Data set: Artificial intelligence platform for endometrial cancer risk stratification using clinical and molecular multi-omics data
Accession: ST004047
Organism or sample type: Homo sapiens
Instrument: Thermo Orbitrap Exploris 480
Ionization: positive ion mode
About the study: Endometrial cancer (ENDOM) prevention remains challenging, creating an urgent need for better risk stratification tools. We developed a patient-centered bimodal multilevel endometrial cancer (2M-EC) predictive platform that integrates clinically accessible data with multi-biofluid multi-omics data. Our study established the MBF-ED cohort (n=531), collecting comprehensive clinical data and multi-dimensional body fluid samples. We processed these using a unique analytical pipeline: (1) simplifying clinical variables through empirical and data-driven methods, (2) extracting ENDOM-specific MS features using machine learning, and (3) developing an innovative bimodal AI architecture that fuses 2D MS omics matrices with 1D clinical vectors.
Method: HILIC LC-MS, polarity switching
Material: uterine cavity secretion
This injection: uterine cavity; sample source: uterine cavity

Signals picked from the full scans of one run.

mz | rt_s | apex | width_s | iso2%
903.605 | 152 | 8.7e5 | 8 | -
608.415 | 152 | 8.6e5 | 5 | -
624.380 | 152 | 7.1e5 | 22 | -
815.551 | 153 | 4.2e6 | 9 | -
539.414 | 153 | 9.1e5 | 4 | -
627.468 | 153 | 7.4e5 | 5 | -
690.526 | 153 | 6.5e5 | 23 | -
517.370 | 153 | 6.5e5 | 11 | -
821.069 | 153 | 6.2e5 | 10 | -
617.434 | 153 | 6.1e5 | 9 | -
561.397 | 153 | 6.0e5 | 12 | -
435.368 | 153 | 5.5e5 | 15 | -
529.884 | 153 | 4.7e5 | 12 | -
696.437 | 153 | 4.7e6 | 15 | -
549.713 | 153 | 1.8e6 | 11 | -
876.683 | 153 | 4.8e5 | 8 | -
874.075 | 153 | 4.7e5 | 6 | -
854.568 | 154 | 4.4e6 | 10 | -
858.599 | 154 | 3.5e6 | 11 | -
851.581 | 154 | 1.3e6 | 9 | -
848.654 | 154 | 1.2e6 | 7 | -
844.619 | 154 | 8.4e5 | 10 | -
886.632 | 154 | 8.2e5 | 8 | -
880.582 | 154 | 5.9e5 | 7 | -
634.258 | 154 | 4.8e5 | 13 | -
251.201 | 154 | 4.7e5 | 22 | -
385.274 | 154 | 4.7e5 | 9 | -
90.179 | 155 | 1.2e6 | 5 | -
904.106 | 155 | 1.2e6 | 9 | -
650.396 | 155 | 8.7e5 | 24 | -
573.732 | 155 | 7.8e5 | 8 | -
820.622 | 155 | 5.6e6 | 11 | -
176.074 | 155 | 1.4e6 | 35 | -
550.381 | 155 | 1.3e6 | 9 | -
554.057 | 155 | 1.0e6 | 4 | -
861.618 | 155 | 9.1e5 | 12 | -
875.072 | 155 | 5.0e5 | 6 | -
298.186 | 155 | 4.7e5 | 6 | -
774.542 | 156 | 2.0e6 | 12 | -
764.559 | 156 | 1.6e6 | 9 | -
714.065 | 156 | 1.1e6 | 8 | -
788.557 | 156 | 1.1e6 | 7 | -
609.523 | 156 | 6.9e5 | 9 | -
773.528 | 156 | 6.0e5 | 5 | -
850.667 | 156 | 5.9e5 | 8 | -
781.594 | 156 | 5.4e5 | 9 | -
748.527 | 157 | 3.5e6 | 10 | -
856.583 | 157 | 3.3e6 | 12 | -
274.274 | 157 | 1.4e6 | 10 | -
85.175 | 157 | 1.3e6 | 9 | -
177.043 | 157 | 9.1e5 | 7 | -
846.637 | 157 | 7.7e5 | 10 | -
191.081 | 157 | 6.6e5 | 17 | -
179.041 | 157 | 5.8e5 | 19 | -
750.543 | 157 | 4.3e6 | 11 | -
822.639 | 157 | 2.8e6 | 10 | -
860.615 | 157 | 1.7e6 | 11 | -
778.576 | 157 | 1.0e6 | 14 | -
92.510 | 157 | 9.6e5 | 9 | -
85.287 | 157 | 6.8e5 | 8 | -
258.279 | 158 | 5.5e6 | 7 | -
424.342 | 158 | 2.7e6 | 16 | -
92.734 | 158 | 1.7e6 | 9 | -
848.555 | 158 | 1.1e6 | 9 | -
565.057 | 158 | 1.1e6 | 7 | -
92.845 | 158 | 9.8e5 | 8 | -
820.404 | 158 | 9.4e5 | 5 | -
894.600 | 158 | 7.2e5 | 5 | -
551.062 | 158 | 6.0e5 | 3 | -
828.552 | 159 | 5.7e6 | 9 | -
844.525 | 159 | 1.9e6 | 5 | -
713.067 | 159 | 1.6e6 | 15 | -
765.563 | 159 | 1.0e6 | 11 | -
870.600 | 159 | 1.0e6 | 6 | -
607.508 | 159 | 6.9e5 | 7 | -
614.447 | 159 | 2.8e6 | 6 | -
749.531 | 159 | 1.6e6 | 9 | -
770.510 | 159 | 1.0e6 | 9 | -
88.402 | 159 | 8.2e5 | 9 | -
872.076 | 159 | 7.7e5 | 6 | -
88.066 | 159 | 7.0e5 | 11 | -
113.071 | 159 | 5.7e5 | 60 | -
819.072 | 159 | 5.7e5 | 7 | -
90.067 | 160 | 5.5e6 | 8 | -
837.565 | 160 | 5.3e6 | 7 | -
89.843 | 160 | 5.0e6 | 8 | -
724.527 | 160 | 5.0e6 | 9 | -
89.731 | 160 | 4.9e6 | 7 | -
90.179 | 160 | 3.0e6 | 7 | -
89.955 | 160 | 2.9e6 | 8 | -
752.557 | 160 | 2.2e6 | 11 | -
564.388 | 160 | 2.1e6 | 10 | -
88.290 | 160 | 2.0e6 | 9 | -
200.237 | 160 | 1.9e6 | 6 | -
100.076 | 160 | 1.9e6 | 13 | -
820.583 | 160 | 1.8e6 | 6 | -
288.254 | 160 | 1.6e6 | 62 | -
741.467 | 160 | 1.5e6 | 9 | -
686.504 | 160 | 1.5e6 | 5 | -
874.094 | 160 | 1.4e6 | 3 | -
608.132 | 160 | 1.4e6 | 7 | -
862.629 | 160 | 1.3e6 | 11 | -
588.741 | 160 | 1.2e6 | 5 | -
623.090 | 160 | 7.8e5 | 9 | -
85.511 | 160 | 7.6e5 | 6 | -
174.079 | 160 | 7.3e5 | 10 | -
805.601 | 160 | 6.2e5 | 15 | -
89.395 | 160 | 6.2e5 | 7 | -
829.555 | 161 | 3.4e6 | 7 | -
743.577 | 161 | 2.5e6 | 10 | -
401.345 | 161 | 2.2e6 | 13 | -
85.399 | 161 | 1.7e6 | 7 | -
746.511 | 161 | 1.3e6 | 7 | -
728.460 | 161 | 1.2e6 | 7 | -
86.729 | 161 | 1.1e6 | 11 | -
717.559 | 161 | 1.1e6 | 8 | -
846.538 | 161 | 1.1e6 | 9 | -
845.529 | 161 | 9.2e5 | 7 | -
849.623 | 161 | 5.6e5 | 6 | -
796.583 | 161 | 3.3e6 | 5 | -
820.525 | 161 | 2.8e6 | 8 | -
792.551 | 161 | 1.5e6 | 9 | -
824.612 | 161 | 1.0e6 | 11 | -
649.518 | 161 | 9.8e5 | 11 | -
203.081 | 161 | 7.5e5 | 13 | -
646.501 | 161 | 6.1e5 | 7 | -
195.644 | 161 | 5.8e5 | 5 | -
789.524 | 161 | 5.7e5 | 4 | -
244.264 | 161 | 4.9e5 | 5 | -
526.394 | 162 | 4.4e6 | 10 | -
740.463 | 162 | 4.0e6 | 10 | -
130.159 | 162 | 3.2e6 | 4 | -
185.077 | 162 | 1.6e6 | 11 | -
624.413 | 162 | 9.4e5 | 4 | -
148.039 | 162 | 9.1e5 | 7 | -
103.131 | 162 | 8.9e5 | 57 | -
740.559 | 162 | 8.4e5 | 6 | -
585.476 | 162 | 6.4e5 | 4 | -
125.000 | 162 | 4.9e5 | 5 | -
277.216 | 162 | 4.8e5 | 5 | -
742.574 | 163 | 5.8e6 | 8 | -
87.512 | 163 | 1.8e6 | 5 | -
790.535 | 163 | 1.6e6 | 9 | -
767.539 | 163 | 1.4e6 | 9 | -
624.506 | 163 | 7.8e5 | 10 | -
799.601 | 163 | 6.8e5 | 3 | -
87.177 | 163 | 5.7e6 | 5 | -
87.401 | 163 | 3.2e6 | 5 | -
245.077 | 163 | 2.5e6 | 11 | -
84.510 | 163 | 2.1e6 | 5 | -
132.102 | 163 | 1.2e6 | 14 | -
795.572 | 163 | 7.3e5 | 9 | -
824.554 | 163 | 7.1e5 | 6 | -
343.295 | 163 | 6.6e5 | 11 | -
848.618 | 164 | 1.5e6 | 9 | -
715.063 | 164 | 1.2e6 | 36 | -
191.081 | 164 | 9.2e5 | 9 | -
212.237 | 164 | 4.8e5 | 7 | -
778.537 | 165 | 2.5e6 | 7 | -
172.206 | 165 | 1.8e6 | 5 | -
267.059 | 165 | 1.5e6 | 7 | -
798.598 | 165 | 1.5e6 | 8 | -
495.389 | 165 | 1.1e6 | 15 | -
823.601 | 165 | 7.6e5 | 13 | -
473.345 | 165 | 7.4e5 | 7 | -
496.339 | 165 | 7.4e5 | 8 | -
772.582 | 165 | 5.2e6 | 7 | 22
771.608 | 165 | 4.8e6 | 8 | -
859.577 | 165 | 4.5e6 | 6 | -
87.288 | 165 | 3.9e6 | 7 | -
754.537 | 165 | 3.7e6 | 9 | -
768.552 | 165 | 2.8e6 | 6 | -
579.064 | 165 | 2.7e6 | 5 | -
764.522 | 165 | 2.6e6 | 9 | -
796.523 | 165 | 2.6e6 | 7 | 26
766.537 | 165 | 2.6e6 | 13 | -
772.623 | 165 | 2.5e6 | 8 | -
740.522 | 165 | 2.4e6 | 7 | -
770.567 | 165 | 2.2e6 | 6 | -
87.512 | 165 | 2.2e6 | 5 | -
84.621 | 165 | 2.1e6 | 7 | -
625.518 | 165 | 1.8e6 | 9 | -
598.452 | 165 | 1.6e6 | 7 | -
788.520 | 165 | 1.1e6 | 8 | -
240.232 | 165 | 1.0e6 | 17 | -
603.417 | 165 | 9.6e5 | 5 | -
694.420 | 165 | 8.1e5 | 14 | -
895.608 | 165 | 7.0e5 | 9 | -
762.504 | 165 | 6.9e5 | 8 | -
652.411 | 165 | 6.8e5 | 5 | -
262.104 | 165 | 6.7e5 | 5 | -
665.244 | 165 | 6.3e5 | 12 | -
118.086 | 165 | 5.5e5 | 8 | -
596.382 | 166 | 1.7e6 | 9 | -
623.503 | 166 | 1.7e6 | 8 | -
599.503 | 166 | 1.5e6 | 7 | -
85.084 | 166 | 1.4e6 | 79 | -
84.062 | 166 | 1.3e6 | 6 | -
96.922 | 166 | 7.8e5 | 13 | -
473.116 | 166 | 7.3e5 | 15 | -
341.042 | 166 | 6.7e5 | 11 | -
84.733 | 166 | 5.1e5 | 5 | -
86.097 | 167 | 1.4e6 | 7 | -
819.737 | 167 | 8.6e5 | 13 | -
744.552 | 167 | 4.5e6 | 7 | -
882.092 | 167 | 2.2e6 | 7 | -
822.598 | 167 | 1.7e6 | 13 | -
315.134 | 167 | 1.1e6 | 7 | -
742.536 | 167 | 1.1e6 | 9 | -
96.008 | 167 | 9.1e5 | 7 | -
728.522 | 167 | 8.7e5 | 6 | -
521.420 | 167 | 8.7e5 | 11 | -
601.518 | 167 | 8.4e5 | 6 | -
637.765 | 167 | 7.3e5 | 5 | -
547.218 | 167 | 7.2e5 | 5 | -
760.492 | 167 | 7.1e5 | 3 | -
100.039 | 167 | 6.9e5 | 11 | -
123.055 | 167 | 6.6e5 | 11 | -
85.076 | 167 | 6.0e5 | 9 | -
169.043 | 167 | 6.0e5 | 9 | -
186.222 | 167 | 5.7e5 | 5 | -
173.071 | 167 | 5.3e5 | 10 | -
822.553 | 167 | 4.8e5 | 4 | -
746.567 | 168 | 3.4e6 | 7 | -
402.358 | 168 | 1.9e6 | 3 | -
398.326 | 168 | 1.5e6 | 15 | -
81.395 | 168 | 1.3e6 | 7 | -
401.262 | 168 | 1.2e6 | 7 | -
718.574 | 168 | 1.0e6 | 7 | -
189.644 | 168 | 5.7e5 | 5 | -
658.473 | 169 | 2.7e6 | 5 | -
99.055 | 169 | 2.0e6 | 41 | -
718.537 | 169 | 9.8e5 | 7 | -
838.509 | 169 | 7.8e5 | 5 | -
800.578 | 169 | 6.6e5 | 7 | -
917.620 | 169 | 5.9e5 | 4 | -
503.409 | 169 | 5.8e5 | 13 | -
81.507 | 169 | 5.7e5 | 6 | -
298.186 | 169 | 3.8e6 | 14 | -
881.590 | 169 | 2.2e6 | 6 | -
310.201 | 169 | 5.2e5 | 5 | -
257.113 | 170 | 4.8e6 | 11 | -
202.216 | 170 | 4.6e6 | 6 | -
171.059 | 170 | 1.3e6 | 13 | -
712.068 | 170 | 1.0e6 | 24 | -
237.135 | 170 | 6.0e5 | 13 | -
171.149 | 170 | 5.1e5 | 9 | -
575.503 | 170 | 5.1e5 | 5 | -
593.739 | 171 | 1.7e6 | 7 | -
704.522 | 171 | 1.7e6 | 9 | -
735.570 | 171 | 1.4e6 | 7 | -
263.149 | 171 | 1.0e6 | 12 | -
87.044 | 171 | 8.6e5 | 24 | -
391.341 | 171 | 6.5e5 | 9 | -
772.486 | 171 | 6.5e5 | 7 | -
680.264 | 171 | 5.8e5 | 7 | -
570.421 | 171 | 4.3e6 | 9 | -
706.537 | 171 | 1.7e6 | 7 | -
908.743 | 171 | 4.9e5 | 5 | -
303.141 | 172 | 7.7e5 | 9 | -
179.041 | 172 | 7.4e5 | 14 | -
203.220 | 172 | 6.0e5 | 5 | -
608.414 | 173 | 1.2e6 | 6 | -
714.065 | 173 | 1.0e6 | 20 | -
155.154 | 173 | 5.3e5 | 4 | -
772.547 | 173 | 5.8e5 | 4 | -
634.258 | 173 | 5.2e5 | 15 | -
138.043 | 174 | 3.7e6 | 9 | -
701.559 | 174 | 3.0e6 | 10 | -
331.205 | 174 | 2.1e6 | 7 | -
903.604 | 174 | 1.5e6 | 9 | -
119.035 | 174 | 1.1e6 | 3 | -
159.076 | 174 | 6.7e5 | 19 | -
163.050 | 174 | 5.5e5 | 7 | -
821.068 | 174 | 6.5e5 | 11 | -
642.479 | 175 | 1.4e6 | 7 | -
338.050 | 175 | 9.7e5 | 38 | -
875.071 | 175 | 4.9e5 | 7 | -
640.409 | 176 | 3.0e6 | 6 | -
554.056 | 176 | 7.1e5 | 3 | -
110.035 | 176 | 5.7e5 | 5 | -
225.160 | 177 | 1.4e6 | 6 | -
250.105 | 177 | 1.3e6 | 7 | -
423.275 | 177 | 1.3e6 | 9 | -
137.053 | 177 | 1.2e6 | 5 | -
702.499 | 178 | 3.2e6 | 4 | -
372.310 | 178 | 3.0e6 | 5 | -
828.515 | 178 | 2.2e6 | 8 | -
152.022 | 178 | 1.7e6 | 5 | -
175.002 | 178 | 1.5e6 | 4 | -
268.139 | 178 | 1.5e6 | 7 | -
181.053 | 178 | 1.4e6 | 7 | -
414.761 | 178 | 1.3e6 | 8 | -
268.074 | 178 | 1.3e6 | 9 | -
821.732 | 178 | 8.6e5 | 4 | -
284.099 | 178 | 8.6e5 | 11 | -
139.050 | 178 | 8.4e5 | 6 | -
267.877 | 178 | 7.2e5 | 8 | -
267.092 | 178 | 6.5e5 | 6 | -
137.070 | 178 | 5.6e5 | 8 | -
645.497 | 178 | 3.7e6 | 10 | -
159.028 | 178 | 3.2e6 | 7 | -
557.445 | 178 | 2.8e6 | 9 | -
804.604 | 178 | 1.8e6 | 5 | -
485.355 | 178 | 1.4e6 | 5 | -
495.389 | 178 | 1.3e6 | 5 | -
585.476 | 178 | 1.1e6 | 7 | -
336.290 | 178 | 1.0e6 | 6 | -
553.058 | 178 | 9.7e5 | 27 | -
507.367 | 178 | 8.9e5 | 6 | -
602.473 | 178 | 8.8e5 | 11 | -
551.394 | 178 | 6.6e5 | 5 | -
684.435 | 179 | 5.1e6 | 5 | -
178.072 | 179 | 2.1e6 | 7 | -
623.089 | 179 | 1.5e6 | 5 | -
552.060 | 179 | 1.1e6 | 13 | -
249.107 | 179 | 1.1e6 | 6 | -
73.028 | 179 | 8.0e5 | 10 | -
73.029 | 179 | 7.3e5 | 9 | -
687.508 | 179 | 7.0e5 | 6 | -
583.441 | 179 | 6.8e5 | 10 | -
137.059 | 180 | 5.6e6 | 9 | -
119.035 | 180 | 3.8e6 | 9 | -
445.288 | 180 | 1.6e6 | 10 | -
174.185 | 180 | 1.5e6 | 5 | -
756.492 | 180 | 1.4e6 | 5 | -
925.617 | 180 | 1.2e6 | 9 | -
191.081 | 180 | 1.0e6 | 3 | -
72.044 | 180 | 8.0e5 | 13 | -
873.546 | 180 | 7.8e5 | 6 | -
163.042 | 180 | 7.3e5 | 9 | -
133.049 | 180 | 6.6e5 | 7 | -
948.131 | 180 | 1.3e6 | 7 | -
711.069 | 180 | 1.2e6 | 38 | -
435.367 | 180 | 8.5e5 | 7 | -
809.586 | 180 | 7.6e5 | 6 | -
436.775 | 180 | 7.3e5 | 13 | -
266.089 | 181 | 5.8e6 | 8 | -
309.131 | 181 | 1.1e6 | 9 | -
373.314 | 182 | 6.7e5 | 7 | -
728.461 | 182 | 3.9e6 | 5 | -
268.134 | 182 | 1.7e6 | 11 | -
947.629 | 182 | 1.1e6 | 8 | -
136.069 | 182 | 1.1e6 | 9 | -
800.518 | 182 | 9.6e5 | 4 | -
821.069 | 182 | 8.2e5 | 7 | -
314.171 | 182 | 5.5e5 | 4 | -
872.541 | 183 | 1.6e6 | 10 | -
634.258 | 183 | 1.0e6 | 5 | -
177.043 | 183 | 8.4e5 | 26 | -
268.144 | 183 | 8.2e5 | 4 | -
746.525 | 184 | 2.2e6 | 3 | -
334.148 | 184 | 1.4e6 | 7 | -
637.765 | 184 | 1.1e6 | 7 | -
240.233 | 184 | 1.1e6 | 5 | -
127.050 | 184 | 1.0e6 | 22 | -
159.047 | 184 | 9.4e5 | 7 | -
909.406 | 184 | 5.3e5 | 6 | -
176.074 | 185 | 4.8e6 | 6 | -
730.530 | 185 | 1.5e6 | 5 | -
206.117 | 185 | 1.4e6 | 6 | -
343.295 | 185 | 7.4e5 | 3 | -
876.069 | 185 | 5.3e5 | 5 | -
633.255 | 186 | 2.4e6 | 7 | -
479.394 | 186 | 7.8e5 | 5 | -
364.313 | 186 | 4.9e5 | 7 | -
772.486 | 186 | 2.3e6 | 7 | 12
547.218 | 186 | 9.1e5 | 4 | -
521.419 | 186 | 8.2e5 | 10 | -
844.544 | 186 | 4.9e5 | 6 | -
241.064 | 187 | 2.5e6 | 5 | -
250.017 | 187 | 1.3e6 | 4 | -
268.264 | 187 | 5.9e5 | 5 | -
268.173 | 187 | 4.9e5 | 3 | -
120.081 | 188 | 9.1e5 | 4 | -
238.107 | 188 | 6.8e5 | 3 | -
188.074 | 188 | 4.9e5 | 5 | -
428.373 | 188 | 5.0e6 | 4 | -
126.022 | 188 | 2.5e6 | 5 | -
209.117 | 188 | 5.7e5 | 4 | -
874.072 | 188 | 5.2e5 | 6 | -
513.419 | 189 | 2.6e6 | 8 | -
469.392 | 189 | 1.7e6 | 3 | -
452.394 | 189 | 1.4e6 | 3 | -
233.096 | 189 | 1.3e6 | 3 | -
176.038 | 189 | 1.1e6 | 3 | -
463.342 | 189 | 1.0e6 | 21 | -
391.342 | 189 | 1.0e6 | 3 | -
425.366 | 189 | 9.9e5 | 5 | -
441.329 | 189 | 9.8e5 | 8 | -
380.337 | 189 | 8.8e5 | 5 | -
319.129 | 189 | 8.8e5 | 5 | -
104.017 | 189 | 7.8e5 | 4 | -
554.056 | 189 | 7.5e5 | 8 | -
558.447 | 189 | 5.7e5 | 8 | -
97.011 | 189 | 5.6e5 | 4 | -
953.680 | 189 | 5.4e5 | 5 | -
247.036 | 189 | 5.0e5 | 3 | -
497.424 | 189 | 4.8e5 | 7 | -
295.057 | 190 | 5.5e6 | 5 | -
